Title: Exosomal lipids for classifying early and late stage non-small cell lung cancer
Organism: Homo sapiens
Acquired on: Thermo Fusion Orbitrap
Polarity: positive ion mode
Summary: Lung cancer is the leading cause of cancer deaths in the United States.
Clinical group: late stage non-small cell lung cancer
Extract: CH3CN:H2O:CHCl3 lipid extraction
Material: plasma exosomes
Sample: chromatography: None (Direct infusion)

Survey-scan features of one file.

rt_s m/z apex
216 202.078 5.5e5
216 1591.360 2.0e3
216 1591.345 8.1e2
216 218.073 5.0e2
216 346.562 4.1e2
216 201.642 2.8e2
221 203.085 1.3e5
221 204.093 7.7e3
221 205.101 2.5e3
221 215.073 1.8e3
221 1217.977 1.5e3
221 202.075 1.4e3
221 1590.823 9.9e2
221 202.082 7.9e2
221 461.245 7.0e2
221 206.109 6.9e2
221 779.499 5.9e2
221 219.080 5.8e2
221 346.558 5.3e2
221 962.348 4.5e2
221 346.444 4.1e2
221 644.218 3.5e2
221 187.159 2.3e2
227 1217.906 1.9e3
227 1590.729 1.2e3
227 1217.937 1.1e3
227 1217.924 7.7e2
227 1217.988 7.7e2
227 1590.764 7.4e2
227 461.222 4.7e2
227 346.446 4.7e2
227 346.428 4.5e2
227 1591.293 3.9e2
227 962.294 3.6e2
227 201.077 3.0e2
233 1217.854 1.6e3
233 202.081 1.4e3
233 779.437 5.6e2
233 346.425 4.2e2
233 346.415 3.9e2
233 644.161 3.8e2
233 346.420 3.5e2
239 202.078 5.4e5
239 203.085 1.3e5
239 216.081 7.5e2
239 190.073 6.3e2
239 1590.839 5.5e2
245 214.065 1.1e3
268 270.978 1.3e5
268 599.444 1.0e5
268 897.729 9.2e4
268 474.940 8.2e4
268 365.277 5.3e4
273 368.425 2.7e6
273 288.290 2.0e6
273 388.254 1.7e6
273 590.426 1.4e6
273 634.453 1.4e6
273 344.228 1.4e6
273 432.280 1.4e6
273 678.479 1.2e6
273 546.400 1.2e6
273 722.505 1.1e6
273 316.212 1.0e6
273 195.123 9.9e5
273 476.307 9.4e5
273 502.374 9.1e5
273 786.601 8.6e5
273 548.504 8.1e5
273 239.149 7.3e5
273 529.462 7.2e5
273 766.531 7.0e5
273 458.348 6.6e5
273 316.321 6.4e5
273 327.201 5.5e5
273 520.333 5.3e5
273 279.093 4.8e5
273 353.136 4.6e5
273 256.175 4.6e5
273 400.379 4.5e5
273 848.770 4.4e5
273 900.801 4.0e5
273 283.175 3.7e5
273 399.251 3.7e5
273 564.359 3.6e5
273 810.557 3.5e5
273 340.394 3.5e5
273 258.279 3.4e5
273 371.228 3.1e5
273 298.310 3.0e5
273 516.302 2.7e5
273 578.514 2.7e5
273 355.368 2.6e5
273 372.347 2.6e5
273 560.328 2.5e5
273 472.275 2.4e5
273 419.316 2.4e5
273 343.295 2.4e5
273 202.180 2.3e5
273 569.433 2.3e5
273 666.640 2.2e5
273 270.316 2.1e5
273 638.608 2.0e5
273 550.629 2.0e5
273 268.263 1.9e5
273 391.284 1.9e5
273 384.217 1.8e5
273 428.249 1.8e5
273 594.161 1.8e5
273 604.354 1.7e5
273 304.285 1.7e5
273 608.385 1.7e5
273 758.222 1.7e5
273 215.125 1.7e5
273 444.405 1.6e5
273 161.096 1.6e5
273 277.180 1.6e5
273 427.378 1.6e5
273 300.326 1.5e5
273 272.258 1.5e5
273 473.399 1.5e5
273 300.290 1.5e5
273 447.347 1.5e5
273 167.070 1.4e5
273 272.186 1.4e5
273 179.107 1.4e5
273 854.584 1.4e5
273 284.331 1.4e5
273 449.360 1.3e5
273 256.300 1.3e5
273 638.520 1.3e5
273 221.117 1.3e5
273 553.459 1.2e5
273 668.655 1.2e5
273 696.687 1.2e5
273 1217.923 1.2e5
273 441.298 1.2e5
273 665.272 1.2e5
273 654.640 1.2e5
273 440.410 1.1e5
273 240.232 1.1e5
273 436.309 1.1e5
273 560.416 1.1e5
273 369.110 1.1e5
273 496.340 1.1e5
273 682.671 1.1e5
273 583.470 1.1e5
273 599.390 1.1e5
273 301.205 1.1e5
273 692.494 1.1e5
273 635.411 1.1e5
273 582.465 1.0e5
273 384.223 1.0e5
273 648.380 1.0e5
273 386.186 1.0e5
273 696.526 1.0e5
273 564.499 1.0e5
273 610.577 1.0e5
273 682.546 1.0e5
273 724.718 9.9e4
273 415.254 9.8e4
273 430.265 9.7e4
273 712.645 9.5e4
273 604.442 9.1e4
273 371.316 9.1e4
273 566.570 9.1e4
273 710.702 8.9e4
273 217.105 8.8e4
273 386.238 8.7e4
273 652.411 8.7e4
273 584.473 8.6e4
273 679.438 8.5e4
273 371.327 8.5e4
273 574.395 8.2e4
273 648.468 8.2e4
273 284.295 8.1e4
273 824.770 8.1e4
273 648.432 8.0e4
273 402.181 7.7e4
273 398.374 7.7e4
273 608.473 7.6e4
273 360.238 7.6e4
273 371.147 7.6e4
273 353.209 7.6e4
273 212.149 7.6e4
273 550.468 7.5e4
273 652.499 7.5e4
273 200.237 7.5e4
273 640.624 7.4e4
273 446.120 7.3e4
273 694.496 7.3e4
273 367.196 7.2e4
273 474.291 7.2e4
273 770.599 7.2e4
273 595.164 7.1e4
273 564.447 7.0e4
273 662.447 6.8e4
273 591.385 6.7e4
273 565.502 6.2e4
273 332.316 6.2e4
273 472.363 6.1e4
273 740.552 6.0e4
273 604.566 6.0e4
273 692.406 5.8e4
273 203.107 5.8e4
273 768.708 5.8e4
273 738.734 5.7e4
273 312.362 5.3e4
273 367.336 5.3e4
273 429.089 5.2e4
273 644.494 5.1e4
273 570.458 5.0e4
279 270.279 1.5e6
279 286.274 8.6e5
279 332.280 4.2e5
279 228.269 3.8e5
279 388.394 2.2e5
279 308.134 2.1e5
279 414.321 2.0e5
279 316.256 1.8e5
279 186.222 1.4e5
279 402.228 1.2e5
279 411.431 1.2e5
279 780.551 1.1e5
279 302.196 1.1e5
279 464.144 9.7e4
279 812.616 9.4e4
279 502.316 8.6e4
279 530.369 8.5e4
279 726.573 8.5e4
279 458.322 8.5e4
279 214.253 8.2e4
279 1218.035 8.1e4
279 516.390 8.1e4
279 256.263 8.0e4
279 486.343 8.0e4
279 618.421 7.9e4
279 414.296 7.8e4
279 369.384 7.6e4
279 413.266 7.5e4
279 391.230 7.4e4
279 457.272 6.9e4
279 736.521 6.7e4
279 348.181 6.7e4
279 370.295 6.6e4
279 723.464 6.6e4
279 600.468 6.5e4
279 485.204 6.4e4
279 468.390 6.2e4
279 706.474 6.2e4
279 388.183 6.1e4
279 522.597 6.1e4
279 906.259 6.1e4
279 442.316 6.1e4
279 512.416 5.9e4
279 560.379 5.7e4
279 242.284 5.7e4
279 556.442 5.6e4
279 547.359 5.5e4
279 424.363 5.5e4
279 759.587 5.2e4
279 794.723 5.2e4
279 520.421 5.0e4
279 604.406 4.9e4
279 692.458 4.9e4
279 785.653 4.9e4
279 870.703 4.4e4
279 683.283 4.2e4
284 430.244 1.1e5
284 685.203 8.8e4
284 480.335 8.3e4
284 469.329 5.6e4
284 512.504 5.4e4
284 433.331 4.9e4
284 626.608 4.8e4
284 528.499 4.8e4
289 877.805 5.7e5
289 647.459 3.8e5
289 874.776 9.5e4
289 897.730 8.5e4
289 740.676 8.5e4
289 1217.856 6.2e4
289 898.610 6.1e4
289 812.608 5.3e4
289 787.669 5.2e4
289 540.535 4.9e4
289 329.243 4.9e4
289 792.708 4.5e4
289 666.276 4.3e4
306 173.449 1.3e5
306 732.554 3.4e4
311 648.462 1.5e5
311 685.415 7.9e4
311 610.915 7.1e4
311 650.850 4.6e4
311 920.718 3.0e4
316 542.927 6.8e4
316 573.161 4.7e4
316 678.902 4.6e4
316 422.882 4.5e4
316 301.211 3.1e4
322 378.900 3.8e4
322 406.953 3.6e4
322 682.806 3.6e4
343 897.730 8.3e4
343 214.180 5.4e4
343 905.836 4.8e4
343 204.084 3.9e4
343 777.123 3.5e4
343 669.180 3.2e4
349 1217.670 8.3e4
349 1217.695 6.4e4
349 922.734 4.2e4
349 204.093 3.7e4
349 1217.725 3.7e4
349 712.551 3.2e4
349 300.895 2.8e4
359 848.770 3.8e5
359 897.730 6.6e4
359 229.272 6.2e4
359 760.219 4.7e4
359 356.372 4.4e4
359 738.734 4.2e4
359 512.504 4.2e4
359 787.669 4.1e4
359 280.263 4.0e4
359 304.261 3.9e4
359 831.805 3.9e4
359 265.180 3.8e4
359 373.351 3.6e4
359 819.727 3.1e4
365 1217.748 5.5e4
365 673.581 4.3e4
365 709.136 3.5e4
365 856.744 3.4e4
386 786.601 5.9e5
392 354.337 4.4e4
392 358.308 3.5e4
392 670.641 3.2e4
392 923.747 2.8e4
397 300.202 5.8e5
397 217.105 9.1e4
397 460.254 4.2e4
397 739.651 3.0e4
397 226.180 2.7e4
397 310.201 2.6e4
403 1001.791 4.1e4
403 203.107 3.9e4
403 835.757 3.2e4
403 923.789 3.1e4
403 474.291 3.1e4
403 659.595 2.7e4
408 611.184 3.5e4
419 562.816 3.1e4
424 505.174 2.5e4
430 598.848 3.1e4
440 200.201 5.5e4
440 460.254 4.9e4
440 422.882 4.1e4
440 696.577 4.1e4
440 485.290 3.4e4
440 803.559 3.3e4
440 409.312 3.1e4
446 676.864 5.2e4
446 614.819 3.9e4
446 546.831 3.8e4
446 404.915 3.7e4
446 300.895 3.4e4
446 600.882 3.2e4
446 697.690 3.1e4
446 744.852 3.1e4
446 896.797 2.9e4
446 478.844 2.9e4
457 682.806 3.1e4
462 499.905 4.3e4
462 708.820 4.3e4
462 635.880 4.3e4
462 465.218 4.1e4
462 379.916 4.0e4
462 431.917 3.8e4
462 776.807 3.0e4
462 678.902 2.2e4
473 709.136 4.6e4
473 668.870 4.2e4
473 368.883 3.9e4
473 703.867 3.7e4
473 601.192 3.5e4
473 629.862 3.5e4
473 805.155 2.7e4
473 460.924 2.6e4
478 328.357 4.0e4
478 692.407 3.2e4
478 794.723 3.0e4
484 897.730 7.1e4
484 429.089 3.3e4
484 777.123 2.9e4
489 736.857 2.8e4
489 573.850 2.6e4
500 787.841 2.9e4
505 207.138 3.4e4
